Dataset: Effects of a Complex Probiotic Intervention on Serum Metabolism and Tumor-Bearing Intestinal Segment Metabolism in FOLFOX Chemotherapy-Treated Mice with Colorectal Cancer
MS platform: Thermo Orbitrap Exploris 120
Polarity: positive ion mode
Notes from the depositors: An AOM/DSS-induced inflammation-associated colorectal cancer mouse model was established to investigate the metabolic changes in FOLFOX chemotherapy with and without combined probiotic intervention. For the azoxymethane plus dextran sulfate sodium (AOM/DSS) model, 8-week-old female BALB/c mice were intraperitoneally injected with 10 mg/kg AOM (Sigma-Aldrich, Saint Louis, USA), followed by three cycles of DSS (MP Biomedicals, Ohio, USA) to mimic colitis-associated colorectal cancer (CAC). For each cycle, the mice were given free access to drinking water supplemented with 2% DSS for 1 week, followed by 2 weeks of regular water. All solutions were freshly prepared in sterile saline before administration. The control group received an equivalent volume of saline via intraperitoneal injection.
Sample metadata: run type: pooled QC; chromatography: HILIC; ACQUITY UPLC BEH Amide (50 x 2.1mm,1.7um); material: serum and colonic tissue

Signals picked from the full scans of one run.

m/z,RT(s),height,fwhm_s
183.088,168,8.1e4,6
113.046,168,6.6e4,5
282.013,169,1.4e6,4
383.116,169,1.4e6,5
290.578,169,9.9e5,3
245.149,169,4.4e5,8
364.055,169,2.1e5,4
386.124,169,1.9e5,14
587.131,169,1.6e5,3
239.017,169,1.3e5,3
292.052,169,1.3e5,3
339.060,169,1.1e5,3
182.032,169,9.6e4,10
216.134,169,7.7e4,9
177.007,169,6.3e4,8
212.114,170,3.4e5,3
117.102,170,2.6e5,7
134.034,170,1.9e5,5
286.107,170,1.5e5,3
315.087,170,9.2e4,8
140.986,170,6.4e4,3
277.089,170,2.2e6,3
549.803,170,2.0e6,3
259.115,170,1.6e6,3
390.106,170,1.0e6,7
278.076,170,8.8e5,4
263.074,170,7.1e5,6
552.330,170,6.8e5,3
530.830,170,6.8e5,3
293.063,170,6.1e5,3
359.125,170,6.0e5,7
275.089,170,4.9e5,3
111.017,170,4.9e5,7
302.085,170,3.1e5,5
430.162,170,3.0e5,7
294.050,170,3.0e5,3
103.087,170,2.6e5,3
319.103,170,2.2e5,3
318.059,170,1.9e5,7
279.048,170,1.4e5,6
126.991,170,1.2e5,9
241.105,170,1.2e5,3
304.061,170,1.0e5,7
309.043,170,1.0e5,6
99.055,170,8.4e4,10
386.288,170,7.8e4,5
528.198,170,6.8e4,5
191.139,170,6.6e4,4
104.053,171,2.5e6,5
256.094,171,5.2e5,5
346.222,171,4.1e5,3
102.055,171,3.6e5,5
348.134,171,2.2e5,3
151.058,171,2.0e5,4
335.105,171,1.7e5,3
161.128,171,1.4e5,13
116.082,171,1.4e5,14
197.140,171,1.1e5,7
211.012,171,7.0e4,6
148.097,172,1.7e6,3
239.100,172,1.3e6,3
246.134,172,1.0e6,3
120.048,172,9.4e5,12
116.071,172,6.1e5,12
114.066,172,5.7e5,18
255.074,172,4.9e5,3
84.081,172,4.7e5,16
144.982,172,4.2e5,11
102.037,172,3.2e5,12
217.118,172,3.1e5,3
249.085,172,2.6e5,5
297.121,172,2.3e5,4
115.087,172,2.0e5,13
234.087,172,1.9e5,5
169.061,172,1.8e5,14
136.062,172,1.7e5,17
309.166,172,1.6e5,10
74.060,172,1.5e5,37
87.026,172,1.1e5,3
183.113,172,9.9e4,17
221.092,172,1.1e6,4
156.077,172,5.3e5,5
832.578,172,3.3e5,4
895.084,172,2.9e5,3
525.101,172,2.8e5,4
184.073,172,2.6e5,5
146.980,172,1.8e5,13
84.044,172,1.7e5,18
130.050,172,1.6e5,8
112.050,172,1.4e5,14
520.340,172,1.1e5,3
523.048,173,3.0e6,4
876.110,173,2.9e6,3
398.033,173,2.6e6,3
108.011,173,2.4e6,3
163.978,173,1.9e6,4
1018.152,173,1.4e6,3
127.021,173,1.3e6,3
89.035,173,1.1e6,14
648.062,173,1.1e6,4
539.022,173,1.1e6,3
1143.166,173,9.3e5,3
697.101,173,8.3e5,3
768.122,173,7.9e5,3
688.588,173,7.5e5,3
585.555,173,6.8e5,3
710.569,173,6.3e5,3
718.556,173,6.0e5,3
1020.154,173,5.5e5,3
127.019,173,5.5e5,3
770.070,173,5.2e5,4
1023.105,173,5.2e5,3
593.540,173,5.2e5,5
204.995,173,5.1e5,5
707.562,173,5.0e5,4
656.047,173,4.5e5,4
378.046,173,3.9e5,3
586.553,173,3.9e5,3
518.092,173,3.8e5,3
781.063,173,3.8e5,3
699.575,173,3.7e5,4
657.046,173,3.6e5,4
496.340,173,3.5e5,5
700.574,173,3.5e5,4
697.602,173,3.5e5,3
273.018,173,3.4e5,3
782.061,173,3.1e5,3
896.082,173,3.1e5,3
814.601,173,3.0e5,3
218.092,173,2.9e5,6
143.048,173,2.8e5,3
400.030,173,2.6e5,3
1021.093,173,2.5e5,3
835.582,173,2.5e5,3
824.590,173,2.5e5,3
541.017,173,2.4e5,5
825.590,173,2.4e5,3
189.018,173,2.3e5,4
843.569,173,2.3e5,3
844.569,173,2.3e5,3
888.094,173,2.3e5,3
703.575,173,2.3e5,4
524.371,173,2.1e5,5
887.097,173,2.1e5,3
648.562,173,2.1e5,3
711.070,173,2.1e5,3
650.058,173,2.0e5,3
957.592,173,2.0e5,3
960.596,173,1.9e5,3
1148.115,173,1.9e5,3
770.567,173,1.9e5,3
237.087,173,1.9e5,5
949.604,173,1.9e5,3
786.600,173,1.8e5,4
207.028,173,1.8e5,5
907.074,173,1.6e5,3
223.006,173,1.6e5,5
906.077,173,1.5e5,3
594.040,173,1.5e5,3
777.068,173,1.5e5,3
1031.092,173,1.5e5,3
242.079,173,1.4e5,3
246.022,173,1.4e5,6
144.066,173,1.4e5,18
1021.764,173,1.4e5,3
219.076,173,1.4e5,7
790.048,173,1.4e5,4
1039.079,173,1.4e5,3
791.044,173,1.4e5,5
1012.112,173,1.3e5,3
279.134,173,1.1e5,5
968.583,173,9.8e4,3
230.044,173,8.8e4,4
157.097,174,2.6e6,3
143.118,174,1.1e6,3
274.165,174,3.1e5,3
227.103,174,3.0e5,5
762.082,174,2.7e5,3
236.103,174,2.1e5,6
255.134,174,2.0e5,3
150.000,174,1.9e5,4
1020.095,174,1.3e5,3
825.089,174,1.2e5,3
833.074,174,1.2e5,3
170.092,174,8.8e4,14
92.017,174,8.8e4,10
147.113,174,2.9e6,10
171.076,174,2.0e6,4
168.044,174,7.7e5,3
645.054,174,5.6e5,5
133.097,174,5.0e5,10
101.071,174,4.1e5,10
646.053,174,3.6e5,4
162.076,174,3.6e5,5
637.069,174,3.3e5,4
168.077,174,3.1e5,10
249.098,174,2.8e5,5
190.082,174,2.5e5,3
145.097,174,1.8e5,6
168.066,174,1.6e5,3
88.039,174,1.5e5,3
183.076,174,1.2e5,14
106.086,175,3.5e6,3
395.526,175,2.6e6,3
398.021,175,2.0e6,3
270.010,175,1.6e6,3
383.116,175,1.2e6,3
582.547,175,1.0e6,5
457.532,175,9.4e5,3
397.021,175,8.0e5,3
520.039,175,7.3e5,5
180.087,175,7.3e5,5
332.517,175,7.0e5,3
574.559,175,6.7e5,4
198.097,175,6.2e5,5
396.524,175,6.1e5,3
160.037,175,5.7e5,3
404.510,175,5.6e5,2
160.097,175,5.2e5,5
250.080,175,5.0e5,5
139.058,175,4.6e5,3
153.088,175,4.5e5,8
88.076,175,4.4e5,4
575.557,175,4.3e5,5
789.047,175,4.3e5,5
404.011,175,4.2e5,2
664.031,175,4.0e5,5
244.108,175,3.8e5,8
914.061,175,3.7e5,5
221.025,175,3.5e5,3
99.092,175,2.9e5,16
266.054,175,2.9e5,7
583.048,175,2.9e5,5
244.079,175,2.4e5,3
271.007,175,2.4e5,4
352.129,175,2.3e5,3
223.966,175,2.1e5,5
520.541,175,1.8e5,4
916.057,175,1.6e5,4
512.051,175,1.4e5,4
306.994,175,1.3e5,6
140.986,175,9.8e4,3
344.032,176,2.0e6,3
469.047,176,1.7e6,3
328.055,176,1.5e6,3
453.070,176,8.9e5,3
524.096,176,8.5e5,3
200.044,176,7.1e5,3
276.101,176,5.1e5,3
288.983,176,4.3e5,3
282.013,176,4.0e5,3
432.969,176,2.4e5,4
273.006,176,2.2e5,3
330.010,176,2.2e5,7
459.103,176,1.6e5,3
140.068,176,1.5e5,4
222.968,176,1.5e5,6
202.108,176,1.4e5,3
314.033,176,1.4e5,6
158.996,176,1.2e5,5
126.055,176,1.2e5,19
198.124,176,9.4e4,5
148.097,176,2.2e6,4
72.081,176,1.2e6,3
390.106,176,1.2e6,4
406.079,176,1.1e6,5
263.074,176,8.3e5,5
302.085,176,3.7e5,4
74.024,176,3.5e5,3
307.026,176,1.6e5,3
288.087,176,1.6e5,4
595.126,176,1.3e5,3
330.098,176,1.1e5,4
188.103,176,1.0e5,3
266.173,176,9.5e4,4
280.042,176,8.5e4,3
145.108,176,8.4e4,6
291.032,176,7.0e4,3
87.055,176,6.4e4,4
243.095,177,1.3e6,3
127.098,177,1.2e6,17
363.090,177,2.4e5,4
180.049,177,2.3e5,4
169.986,177,1.6e5,3
349.073,177,1.5e5,3
241.093,177,1.3e5,3
202.069,177,9.5e4,4
360.127,177,8.9e4,3
457.162,177,8.6e4,3
159.970,177,7.5e4,6
197.053,177,6.9e4,3
145.134,178,3.8e5,3
318.059,178,3.5e5,5
184.090,178,2.8e5,4
379.064,178,1.7e5,3
185.960,178,1.4e5,3
184.046,178,1.4e5,6
142.086,178,1.3e5,17
116.986,178,1.0e5,6
176.983,178,8.9e4,6
183.085,178,8.8e4,3
232.118,178,8.3e4,6
225.207,178,8.1e4,18
261.075,178,7.8e4,3
279.093,178,7.7e4,3
216.134,178,7.1e4,4
171.113,178,6.5e4,3
119.090,178,3.3e6,3
73.084,178,1.2e6,3
162.112,178,7.8e5,3
262.165,178,5.3e5,3
129.066,178,4.3e5,3
234.027,178,3.8e5,3
216.054,178,3.1e5,3
196.023,178,2.8e5,4
200.077,178,2.7e5,3
147.076,178,2.7e5,2
200.023,178,2.6e5,22
146.081,178,2.4e5,3
277.089,178,2.2e5,5
356.147,178,1.9e5,3
279.048,178,1.9e5,6
236.022,178,1.5e5,3
232.154,178,1.4e5,3
497.320,178,1.4e5,3
302.064,178,1.3e5,6
473.135,178,1.1e5,3
309.138,178,1.1e5,3
346.072,178,1.0e5,3
172.097,178,9.9e4,3
141.005,178,9.1e4,5
180.978,178,9.0e4,3
228.098,178,8.5e4,5
760.583,178,7.7e4,3
228.196,178,7.6e4,3
80.050,178,7.5e4,3
158.165,178,6.3e4,3
211.012,178,6.2e4,3
188.128,179,3.2e6,3
212.103,179,2.1e6,2
293.063,179,9.3e5,3
375.098,179,8.5e5,3
130.097,179,7.7e5,19
144.102,179,7.7e5,3
446.136,179,4.3e5,3
402.098,179,3.1e5,4
394.103,179,2.3e5,8
199.059,179,2.3e5,3
304.061,179,2.1e5,5
189.160,179,1.5e5,17
197.140,179,1.4e5,6
144.138,179,1.1e5,21
331.061,179,9.7e4,3
318.191,180,1.1e6,2
241.155,180,1.0e6,2
276.181,180,6.1e5,2
380.256,180,2.0e5,18
200.068,180,1.9e5,3
180.102,180,1.8e5,3
121.105,180,1.2e5,3
281.090,180,1.0e5,3
267.110,181,2.7e6,3
156.042,181,8.3e5,7
182.081,181,7.8e5,3
226.084,181,4.1e5,4
397.114,181,2.7e6,3
279.110,181,1.4e6,3
294.929,181,1.0e6,7
291.975,181,8.9e5,4
593.069,181,8.5e5,3
278.952,181,7.6e5,7
429.887,181,4.6e5,4
347.941,181,4.1e5,4
257.993,181,4.1e5,3
201.934,181,3.4e5,5
85.029,181,3.2e5,3
312.902,181,3.1e5,6
350.896,181,2.9e5,7
293.973,181,2.8e5,3
313.900,181,2.7e5,6
205.121,181,2.6e5,3
256.982,181,2.5e5,3
225.970,181,2.4e5,5
182.058,181,2.4e5,3
249.964,181,2.3e5,3
411.877,181,2.3e5,5
324.082,181,1.9e5,3
145.050,181,1.8e5,4
208.014,181,1.8e5,5
220.941,181,1.7e5,5
226.105,181,1.6e5,4
296.927,181,1.5e5,7
512.719,181,1.4e5,5
195.881,181,1.3e5,7
178.951,181,1.1e5,3
293.858,181,9.7e4,4
666.760,182,3.4e6,3
568.783,182,3.0e6,3
764.737,182,2.2e6,3
428.796,182,1.5e6,3
